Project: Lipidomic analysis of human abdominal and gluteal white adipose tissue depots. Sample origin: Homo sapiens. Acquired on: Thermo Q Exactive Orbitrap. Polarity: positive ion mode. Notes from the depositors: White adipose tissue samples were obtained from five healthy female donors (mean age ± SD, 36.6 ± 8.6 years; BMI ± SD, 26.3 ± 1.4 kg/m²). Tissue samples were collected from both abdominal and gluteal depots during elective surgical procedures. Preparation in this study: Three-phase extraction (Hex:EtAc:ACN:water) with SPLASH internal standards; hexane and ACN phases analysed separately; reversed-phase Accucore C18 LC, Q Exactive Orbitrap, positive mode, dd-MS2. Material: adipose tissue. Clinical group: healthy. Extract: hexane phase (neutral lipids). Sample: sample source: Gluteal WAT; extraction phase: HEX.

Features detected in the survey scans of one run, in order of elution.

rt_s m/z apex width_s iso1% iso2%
267 408.3692 4.1e5 61 25 -
267 504.3245 4.0e5 11 - -
267 623.4539 3.2e5 101 78 -
267 645.4671 2.7e5 80 65 -
267 393.2904 1.8e5 16 - -
267 391.3422 9.8e4 35 - -
267 282.2797 9.6e4 141 - -
267 429.1226 5.1e4 50 - -
267 384.3476 5.0e4 16 - -
267 558.9042 4.9e4 21 - -
270 601.4406 3.4e5 107 75 -
270 388.2550 1.3e5 796 - -
270 814.0759 1.2e5 80 - -
270 792.5645 1.0e5 80 - -
270 920.6894 8.0e4 99 - -
270 541.4515 6.7e4 109 - -
270 857.6001 5.5e4 16 - -
270 388.3946 5.4e4 32 - -
270 470.8529 5.4e4 27 - -
272 385.2354 1.1e5 77 - -
272 458.4214 1.1e5 11 - -
272 422.3849 7.2e4 107 - -
272 789.6136 5.4e4 40 - -
275 364.3426 4.3e5 16 21 -
275 579.4277 4.0e5 112 68 -
275 363.2933 2.8e5 107 25 -
275 347.3161 2.7e5 13 - -
275 491.1129 8.1e4 213 - -
275 592.7554 7.8e4 56 - -
275 385.2754 6.2e4 85 - -
275 328.0820 6.0e4 72 - -
275 370.1290 5.2e4 43 - -
278 557.4145 4.6e5 91 70 -
278 535.4015 3.9e5 93 - -
278 513.3886 3.4e5 91 56 -
278 474.3070 1.4e5 131 - -
278 284.8704 1.3e5 567 - -
278 563.4044 1.3e5 64 - -
278 563.7385 6.3e4 19 - -
278 821.7436 5.7e4 224 - -
280 270.2797 1.5e5 67 - -
280 325.2718 1.3e5 21 - -
280 414.1836 1.1e5 487 - -
280 499.0799 7.5e4 179 - -
280 427.3899 6.7e4 32 - -
280 363.3110 4.9e4 11 - -
280 460.2939 4.8e4 19 - -
280 375.8447 4.7e4 32 - -
283 303.2900 3.1e5 13 - -
283 320.3164 1.5e5 16 - -
283 534.3870 9.1e4 69 - -
283 835.5869 8.3e4 75 110 -
283 505.0369 7.2e4 24 - -
283 358.8546 6.9e4 32 - -
285 491.3753 2.9e5 104 67 -
285 535.9033 2.3e5 96 - -
285 385.2106 1.3e5 442 - -
285 469.8636 1.1e5 93 - -
285 414.8685 9.4e4 527 - -
285 602.4276 6.8e4 19 - -
285 712.6087 6.5e4 51 - -
285 1008.7419 6.5e4 42 - -
285 527.3684 6.4e4 48 - -
285 862.7878 5.2e4 16 - -
288 548.3943 1.7e5 72 84 -
288 356.9101 1.7e5 677 - -
288 592.4196 7.5e4 16 - -
288 745.5874 7.2e4 56 - -
288 964.7150 6.4e4 64 - -
288 261.0928 5.4e4 24 - -
291 326.3058 1.9e5 11 - -
291 504.7027 1.6e5 83 - -
291 770.5512 1.4e5 69 - -
291 368.2204 1.0e5 240 - -
291 482.8561 6.5e4 45 - -
291 906.7759 5.5e4 21 - -
293 682.4988 4.1e5 80 - -
293 469.3622 2.9e5 29 - -
293 748.5385 2.2e5 72 - -
293 363.2522 2.2e5 13 - -
293 424.8979 1.6e5 734 - -
293 447.3486 1.2e5 144 - -
293 356.2793 8.5e4 48 - -
293 308.2801 7.4e4 235 - -
293 749.0395 6.7e4 35 - -
293 336.1291 5.6e4 19 - -
296 362.2983 9.6e5 16 56 -
296 723.5892 5.3e5 16 41 -
296 519.3739 3.7e5 13 - -
296 468.3583 3.6e5 13 - -
296 726.5249 2.9e5 72 - -
296 408.3094 1.6e5 75 - -
296 832.6367 1.3e5 80 47 -
296 514.8787 7.8e4 42 - -
296 452.3381 6.9e4 101 - -
299 340.2849 3.7e5 13 27 -
299 563.0699 1.6e5 21 - -
299 813.5740 1.3e5 75 - -
299 876.6633 1.1e5 80 - -
299 577.7455 8.9e4 91 - -
